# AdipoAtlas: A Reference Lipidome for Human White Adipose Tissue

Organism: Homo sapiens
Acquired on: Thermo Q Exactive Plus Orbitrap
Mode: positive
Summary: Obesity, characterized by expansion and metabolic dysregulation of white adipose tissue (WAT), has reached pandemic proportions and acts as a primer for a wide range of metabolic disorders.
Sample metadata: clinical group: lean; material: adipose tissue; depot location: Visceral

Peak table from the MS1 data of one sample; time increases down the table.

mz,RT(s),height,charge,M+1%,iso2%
223.096,1349,1.8e6,-,-,-
159.011,1350,3.0e6,-,-,-
216.923,1350,1.1e6,-,-,-
790.691,1351,1.2e6,1,49,16
765.679,1351,9.0e5,1,26,-
769.631,1351,1.6e6,1,55,16
226.951,1352,3.9e6,1,4,-
795.647,1352,1.2e6,1,52,16
785.605,1352,5.8e5,-,-,-
102.092,1352,2.8e6,-,-,-
764.676,1352,1.5e6,-,-,-
159.011,1353,2.9e6,-,-,-
144.982,1353,4.2e6,-,-,-
177.055,1353,3.4e6,-,-,-
114.092,1353,1.8e6,-,-,-
141.000,1354,5.2e6,-,-,-
827.688,1354,1.6e6,-,-,-
430.914,1355,7.7e5,-,-,-
805.706,1355,5.9e6,-,-,-
102.092,1355,2.8e6,-,-,-
807.713,1355,1.0e6,1,23,-
223.096,1356,1.8e6,-,-,-
214.095,1356,1.7e6,1,9,-
171.138,1356,5.9e5,-,-,-
144.982,1356,4.0e6,-,-,-
114.092,1356,1.7e6,-,-,-
403.357,1356,1.3e6,-,-,-
828.692,1356,9.9e5,1,28,20
806.710,1357,3.4e6,-,-,-
816.707,1357,1.3e6,1,58,-
149.023,1358,2.9e6,-,-,-
821.662,1358,1.2e6,1,59,-
159.011,1359,3.0e6,-,-,-
214.084,1359,2.1e6,-,-,-
141.000,1360,5.9e6,-,-,-
236.072,1360,3.0e6,-,-,-
118.065,1360,2.0e6,-,-,-
217.089,1360,1.5e6,1,7,-
159.030,1360,1.3e6,-,-,-
160.023,1360,9.2e5,-,-,-
158.154,1361,9.2e5,-,-,-
990.794,1361,6.1e5,-,-,-
214.096,1362,1.7e6,1,11,-
103.956,1362,6.4e5,-,-,-
223.096,1363,1.8e6,-,-,-
159.011,1364,3.1e6,-,-,-
149.023,1364,2.9e6,-,-,-
102.092,1365,2.9e6,-,-,-
199.189,1365,1.8e6,-,-,-
847.678,1365,6.4e5,1,57,32
899.767,1365,6.2e5,-,-,-
842.723,1366,6.0e5,1,77,-
144.982,1367,3.5e6,-,-,-
214.084,1370,2.2e6,-,-,-
223.096,1372,1.7e6,-,-,-
149.023,1372,2.9e6,-,-,-
146.980,1373,1.6e6,-,-,-
677.551,1374,7.0e5,1,50,11
144.982,1374,3.2e6,-,-,-
102.092,1374,2.3e6,-,-,-
223.096,1375,1.7e6,-,-,-
672.596,1375,8.5e5,1,43,12
324.207,1375,7.6e5,-,-,-
159.011,1375,3.1e6,-,-,-
118.065,1375,1.8e6,-,-,-
144.982,1376,3.3e6,-,-,-
149.023,1376,2.6e6,-,-,-
118.065,1377,1.8e6,-,-,-
215.087,1378,1.0e6,-,-,-
119.086,1378,6.1e5,-,-,-
149.023,1380,2.7e6,-,-,-
114.092,1381,1.6e6,-,-,-
1055.297,1381,9.2e5,2,112,-
141.000,1381,5.7e6,-,-,-
102.092,1381,3.0e6,-,-,-
159.011,1382,3.3e6,-,-,-
771.647,1383,3.8e6,1,58,15
214.096,1383,1.5e6,-,-,-
787.621,1383,1.0e6,-,-,-
813.636,1383,8.1e5,-,-,-
745.631,1384,1.4e6,1,55,15
102.092,1385,3.1e6,-,-,-
740.676,1385,3.0e6,1,51,13
118.065,1386,1.9e6,-,-,-
141.000,1386,5.6e6,-,-,-
177.055,1387,3.2e6,-,-,-
823.678,1387,4.6e6,1,56,17
797.662,1387,3.3e6,1,63,19
839.652,1387,1.0e6,1,58,-
159.011,1388,3.4e6,-,-,-
144.982,1388,2.9e6,-,-,-
189.097,1389,6.1e5,1,16,-
146.980,1390,1.2e6,-,-,-
850.697,1391,1.6e6,1,27,-
149.023,1391,2.2e6,-,-,-
146.980,1392,1.2e6,-,-,-
160.023,1392,8.9e5,1,7,-
804.780,1393,7.9e5,1,56,17
177.055,1393,2.9e6,-,-,-
865.668,1394,6.4e5,-,-,-
215.089,1394,2.0e6,-,-,-
214.084,1395,2.1e6,-,-,-
118.065,1395,1.8e6,-,-,-
844.738,1396,5.6e6,1,59,20
849.694,1396,2.8e6,-,-,-
223.096,1396,1.5e6,-,-,-
149.023,1397,2.3e6,-,-,-
144.982,1397,2.3e6,-,-,-
114.092,1397,1.5e6,-,-,-
901.725,1397,1.6e6,-,-,-
876.713,1397,1.2e6,-,-,-
894.754,1399,8.2e5,-,-,-
159.011,1399,3.2e6,-,-,-
149.023,1399,2.2e6,-,-,-
896.770,1401,4.0e6,1,69,-
875.709,1401,2.3e6,-,-,-
223.096,1401,1.5e6,-,-,-
806.723,1401,1.1e6,-,-,-
902.728,1401,1.0e6,-,-,-
870.754,1401,5.4e6,1,66,-
780.707,1401,8.8e5,1,61,-
146.980,1402,8.9e5,-,-,-
141.000,1402,5.8e6,1,8,-
159.030,1402,1.4e6,-,-,-
946.785,1402,7.2e5,1,76,-
177.055,1403,2.8e6,-,-,-
217.089,1403,1.6e6,-,-,-
920.770,1404,1.4e6,1,66,-
114.092,1404,1.3e6,-,-,-
832.738,1404,1.1e6,1,51,18
807.726,1404,7.3e5,-,-,-
149.023,1405,2.3e6,-,-,-
214.095,1407,1.8e6,1,10,-
226.951,1408,2.3e6,-,-,-
102.092,1409,3.4e6,-,-,-
700.627,1411,2.0e6,1,44,10
523.472,1411,6.3e5,1,49,-
705.582,1411,6.1e5,1,49,10
114.092,1411,1.2e6,-,-,-
858.754,1412,8.8e5,-,-,-
118.065,1412,1.9e6,-,-,-
949.804,1412,6.9e5,-,-,-
927.741,1413,6.1e5,-,-,-
141.000,1414,5.9e6,-,-,-
159.011,1414,3.2e6,1,9,-
215.089,1414,1.9e6,-,-,-
160.023,1414,8.8e5,-,-,-
924.792,1414,6.4e5,-,-,-
841.668,1414,6.1e5,1,53,30
825.694,1416,3.8e6,1,59,-
922.785,1416,3.0e6,1,70,-
159.011,1416,3.0e6,1,9,-
799.678,1416,2.9e6,1,57,17
102.092,1418,2.7e6,-,-,-
768.707,1419,5.7e6,1,59,13
851.709,1419,5.1e6,1,57,18
867.683,1419,7.5e5,-,-,-
827.700,1419,7.3e5,-,-,-
773.663,1419,5.8e5,1,58,17
121.123,1421,2.1e6,-,-,-
903.741,1423,3.5e6,1,63,20
189.097,1423,6.1e5,-,-,-
102.092,1424,2.0e6,-,-,-
894.703,1424,6.1e5,-,-,-
118.065,1424,1.6e6,-,-,-
214.084,1425,2.0e6,-,-,-
159.030,1425,1.3e6,-,-,-
877.725,1426,5.7e6,1,58,18
948.801,1426,1.1e6,1,74,-
893.699,1426,7.6e5,-,-,-
214.097,1427,6.8e5,-,-,-
141.000,1428,5.8e6,-,-,-
226.951,1428,1.7e6,-,-,-
216.096,1428,1.6e6,-,-,-
100.076,1429,5.1e6,-,-,-
159.011,1429,3.2e6,-,-,-
102.092,1429,2.2e6,-,-,-
149.023,1430,1.8e6,-,-,-
118.065,1430,1.8e6,-,-,-
159.030,1430,1.3e6,-,-,-
836.761,1431,6.7e5,-,-,-
922.785,1431,3.1e6,1,57,-
226.951,1431,1.9e6,-,-,-
839.709,1432,7.2e5,1,60,20
834.754,1433,3.6e6,1,60,-
808.738,1433,3.1e6,1,58,17
927.740,1433,7.6e5,1,55,-
813.695,1433,6.5e5,-,-,-
896.770,1433,8.4e5,-,-,-
141.000,1434,5.9e6,-,-,-
144.982,1434,1.4e6,-,-,-
860.770,1435,4.7e6,1,58,20
886.785,1435,1.8e6,1,63,21
102.092,1435,1.9e6,-,-,-
782.723,1435,1.1e6,1,52,14
865.725,1435,9.8e5,1,59,21
551.503,1435,9.1e5,-,-,-
214.085,1436,1.9e6,-,-,-
141.000,1436,5.3e6,-,-,-
114.092,1437,1.2e6,-,-,-
